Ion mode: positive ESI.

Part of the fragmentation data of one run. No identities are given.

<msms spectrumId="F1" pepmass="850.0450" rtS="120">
<mz_values>122.983 224.942 234.966 236.957 245.937 248.916 267.989 310.961 320.917 407.796 451.946 524.007 543.944 675.990 808.000 808.997 809.999 850.042</mz_values>
<intensity_values>41 43 45 36 123 50 37 34 41 36 58 34 40 57 1000 215 87 100</intensity_values>
</msms>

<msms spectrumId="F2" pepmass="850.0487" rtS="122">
<mz_values>165.942 175.991 185.949 236.962 244.925 245.938 246.923 247.933 299.933 388.985 411.933 583.997 655.963 675.975 693.979 807.998 809.007 810.003</mz_values>
<intensity_values>60 53 53 58 39 187 69 42 44 64 46 51 63 71 59 1000 173 97</intensity_values>
</msms>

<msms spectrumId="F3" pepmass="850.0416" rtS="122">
<mz_values>137.994 180.972 212.921 215.970 216.940 233.980 245.933 246.923 293.917 299.922 301.059 523.968 563.965 583.977 675.978 808.001 809.013 850.033</mz_values>
<intensity_values>100 74 62 60 68 88 100 102 56 98 72 80 98 82 88 1000 206 72</intensity_values>
</msms>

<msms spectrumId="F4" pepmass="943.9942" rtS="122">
<mz_values>208.884 256.949 330.377 364.816 391.729 393.285 404.896 409.016 433.771 566.860 600.790 652.645 806.807 885.465 902.014 913.840 944.001</mz_values>
<intensity_values>58 90 58 50 58 61 61 40 79 54 50 40 65 54 50 104 1000</intensity_values>
</msms>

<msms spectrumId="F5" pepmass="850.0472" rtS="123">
<mz_values>155.989 166.954 243.940 245.939 246.936 279.950 299.925 359.958 431.933 543.939 584.743 585.428 611.163 674.603 675.981 808.000 809.011 850.040</mz_values>
<intensity_values>50 68 117 144 60 44 74 68 46 50 44 39 39 39 151 1000 117 121</intensity_values>
</msms>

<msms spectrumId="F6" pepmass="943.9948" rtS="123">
<mz_values>184.918 248.899 275.022 321.930 393.913 408.806 469.715 508.019 632.094 638.759 704.301 769.993 783.614 813.170 902.002 943.991</mz_values>
<intensity_values>74 104 67 70 47 81 245 47 57 70 44 60 57 54 47 1000</intensity_values>
</msms>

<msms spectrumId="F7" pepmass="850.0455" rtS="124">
<mz_values>82.986 145.935 216.955 225.935 229.934 245.941 321.916 359.944 391.935 431.959 451.955 453.959 568.960 655.977 675.992 693.980 808.000 809.000</mz_values>
<intensity_values>71 74 99 167 82 162 77 99 77 93 88 71 74 82 312 79 1000 288</intensity_values>
</msms>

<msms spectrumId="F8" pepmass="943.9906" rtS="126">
<mz_values>167.938 203.048 310.950 330.873 423.024 484.860 508.944 531.960 545.960 546.600 677.044 709.759 750.894 771.984 774.957 898.905 927.961 943.997</mz_values>
<intensity_values>75 42 47 36 62 42 34 44 42 49 34 65 36 60 42 52 36 1000</intensity_values>
</msms>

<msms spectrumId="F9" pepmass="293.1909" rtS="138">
<mz_values>84.083 102.091 103.098 123.117 145.053 162.076 173.121 184.171 193.090 193.139 202.106 203.112 206.151 228.122 293.191</mz_values>
<intensity_values>25 175 16 56 30 20 18 22 25 501 239 23 55 20 1000</intensity_values>
</msms>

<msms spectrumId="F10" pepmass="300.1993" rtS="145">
<mz_values>99.045 102.091 123.118 145.050 159.071 163.138 164.077 173.123 184.165 193.138 194.141 202.105 205.121 216.127 257.253 275.261 289.283 300.199</mz_values>
<intensity_values>34 115 136 45 45 44 35 68 35 621 35 219 41 87 49 69 59 1000</intensity_values>
</msms>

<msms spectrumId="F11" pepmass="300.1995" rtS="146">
<mz_values>81.069 93.085 99.040 102.091 115.005 116.044 123.114 159.068 193.138 194.139 202.107 206.146 212.017 216.127 242.074 249.061 267.811 300.199</mz_values>
<intensity_values>73 52 90 347 55 53 252 79 1000 55 171 119 61 153 61 58 63 582</intensity_values>
</msms>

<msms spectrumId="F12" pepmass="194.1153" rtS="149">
<mz_values>107.080 135.041 138.091 177.008 191.837 194.113</mz_values>
<intensity_values>110 242 91 82 50 1000</intensity_values>
</msms>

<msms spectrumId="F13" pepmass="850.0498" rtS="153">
<mz_values>125.990 175.983 193.010 212.913 243.940 244.926 245.937 247.931 256.959 270.953 299.944 395.187 449.963 460.982 709.789 807.923 808.004 809.007</mz_values>
<intensity_values>87 89 69 117 135 69 96 76 73 96 85 69 83 67 71 85 1000 250</intensity_values>
</msms>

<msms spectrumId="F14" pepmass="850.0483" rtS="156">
<mz_values>160.079 212.910 227.928 232.922 245.937 246.917 248.910 254.977 299.931 317.952 422.169 583.968 675.983 695.989 808.002 808.492 808.998 850.044</mz_values>
<intensity_values>65 99 53 53 124 79 78 66 63 50 65 94 129 105 1000 63 210 158</intensity_values>
</msms>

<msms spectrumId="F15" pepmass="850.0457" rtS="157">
<mz_values>185.948 227.932 228.936 245.938 246.920 248.917 297.936 299.925 359.941 431.950 470.953 675.985 693.983 695.984 808.001 809.015 850.047</mz_values>
<intensity_values>50 56 54 84 53 37 71 54 36 35 32 112 44 42 1000 152 67</intensity_values>
</msms>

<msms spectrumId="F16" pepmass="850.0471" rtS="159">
<mz_values>126.056 175.984 212.917 244.006 245.937 248.920 299.932 339.943 431.944 483.224 523.951 563.972 564.044 675.972 694.000 808.007 809.000 834.378</mz_values>
<intensity_values>102 59 64 49 99 60 52 76 62 50 72 64 50 92 52 1000 133 55</intensity_values>
</msms>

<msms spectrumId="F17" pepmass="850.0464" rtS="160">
<mz_values>84.082 165.938 245.940 246.916 319.936 368.949 451.965 475.116 563.962 664.808 675.977 679.391 699.969 807.997 809.011 810.041 814.077 850.042</mz_values>
<intensity_values>41 37 217 43 42 33 61 36 41 33 153 42 33 1000 141 59 39 157</intensity_values>
</msms>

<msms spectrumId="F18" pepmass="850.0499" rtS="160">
<mz_values>175.992 212.914 227.927 235.975 245.938 246.927 247.930 543.953 563.938 563.973 675.953 675.985 693.989 789.970 803.307 807.998 809.000 810.005</mz_values>
<intensity_values>61 59 66 59 109 53 117 102 47 78 64 84 56 47 61 1000 114 61</intensity_values>
</msms>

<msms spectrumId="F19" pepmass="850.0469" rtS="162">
<mz_values>182.969 193.958 227.936 235.952 245.943 246.926 247.936 284.947 569.076 675.991 737.706 765.989 783.146 796.294 808.003 809.002 809.952 850.040</mz_values>
<intensity_values>61 76 67 54 174 120 83 51 54 61 61 56 52 59 1000 221 61 91</intensity_values>
</msms>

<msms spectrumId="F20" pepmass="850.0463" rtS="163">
<mz_values>139.992 175.993 182.967 245.932 246.923 266.930 292.930 317.935 319.934 431.953 563.949 583.980 675.979 676.987 806.617 807.997 809.007 810.012</mz_values>
<intensity_values>51 65 51 94 121 51 63 113 121 53 55 60 157 73 62 1000 183 116</intensity_values>
</msms>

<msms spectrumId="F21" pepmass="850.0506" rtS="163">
<mz_values>170.061 212.918 243.938 244.923 245.935 246.920 248.921 299.915 451.930 467.301 495.960 543.947 563.970 675.979 808.001 809.009 809.088 850.045</mz_values>
<intensity_values>32 41 53 46 129 72 46 39 36 41 42 68 117 140 1000 117 37 108</intensity_values>
</msms>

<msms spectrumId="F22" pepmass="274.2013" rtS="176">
<mz_values>84.046 102.054 117.089 133.061 158.116 159.119 209.152 215.000 221.097 230.117 248.000 248.080 253.012 254.052 259.199 260.126 274.201</mz_values>
<intensity_values>62 54 12 14 293 64 15 14 17 13 11 9 14 18 19 10 1000</intensity_values>
</msms>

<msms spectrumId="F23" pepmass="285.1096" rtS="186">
<mz_values>109.110 113.022 130.080 137.133 157.085 199.019 225.108 227.090 234.056 244.040 251.030 256.152 259.106 261.919 264.030 269.076 282.945 285.109</mz_values>
<intensity_values>69 51 49 41 63 106 53 45 65 35 30 71 35 41 30 47 33 1000</intensity_values>
</msms>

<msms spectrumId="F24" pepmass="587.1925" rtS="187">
<mz_values>89.058 151.041 175.038 197.029 210.113 226.066 231.064 327.092 339.081 399.123 405.225 407.153 417.151 445.119 463.141 464.140 551.346 587.190</mz_values>
<intensity_values>91 385 197 99 106 91 85 95 195 122 93 139 166 219 652 172 95 1000</intensity_values>
</msms>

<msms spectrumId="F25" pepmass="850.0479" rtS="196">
<mz_values>245.046 245.937 246.914 248.902 285.091 301.110 339.942 351.968 368.981 543.967 583.952 675.982 689.862 693.995 787.560 808.002 809.016 850.049</mz_values>
<intensity_values>83 107 88 96 83 83 113 83 88 110 91 171 91 88 85 1000 240 179</intensity_values>
</msms>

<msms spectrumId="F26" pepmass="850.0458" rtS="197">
<mz_values>151.032 230.968 237.188 244.924 245.936 247.935 248.923 320.107 328.974 411.947 533.062 543.950 675.971 695.974 703.220 807.999 809.012 833.263</mz_values>
<intensity_values>131 97 117 168 138 245 117 111 151 128 111 114 104 101 101 1000 131 107</intensity_values>
</msms>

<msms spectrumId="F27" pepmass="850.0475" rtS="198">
<mz_values>151.036 187.048 234.973 245.937 298.060 299.128 320.926 321.941 472.197 499.250 501.008 675.973 715.960 796.692 807.995 808.998 810.018 850.055</mz_values>
<intensity_values>112 42 55 115 40 43 46 43 36 37 51 72 44 50 1000 304 44 68</intensity_values>
</msms>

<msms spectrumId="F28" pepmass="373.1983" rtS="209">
<mz_values>122.085 145.063 162.135 188.073 198.133 204.117 225.156 233.056 267.121 273.078 292.078 347.106 354.250 355.276 357.175 371.185 373.199</mz_values>
<intensity_values>54 51 74 64 78 81 57 95 68 91 108 81 71 125 152 64 1000</intensity_values>
</msms>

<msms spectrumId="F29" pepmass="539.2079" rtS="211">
<mz_values>133.068 137.059 151.039 157.062 175.076 176.044 191.068 201.091 243.087 248.082 287.113 289.127 303.081 321.111 349.139 359.132 521.206 522.196</mz_values>
<intensity_values>218 1000 641 232 646 218 600 218 446 223 282 227 336 400 314 245 250 295</intensity_values>
</msms>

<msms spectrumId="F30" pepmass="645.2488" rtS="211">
<mz_values>137.061 138.063 178.076 205.069 222.066 234.064 249.047 250.062 251.070 282.096 297.115 298.122 315.112 321.114 333.114 335.127 443.141 521.197</mz_values>
<intensity_values>288 135 130 255 161 143 130 186 135 222 1000 156 209 186 156 217 148 350</intensity_values>
</msms>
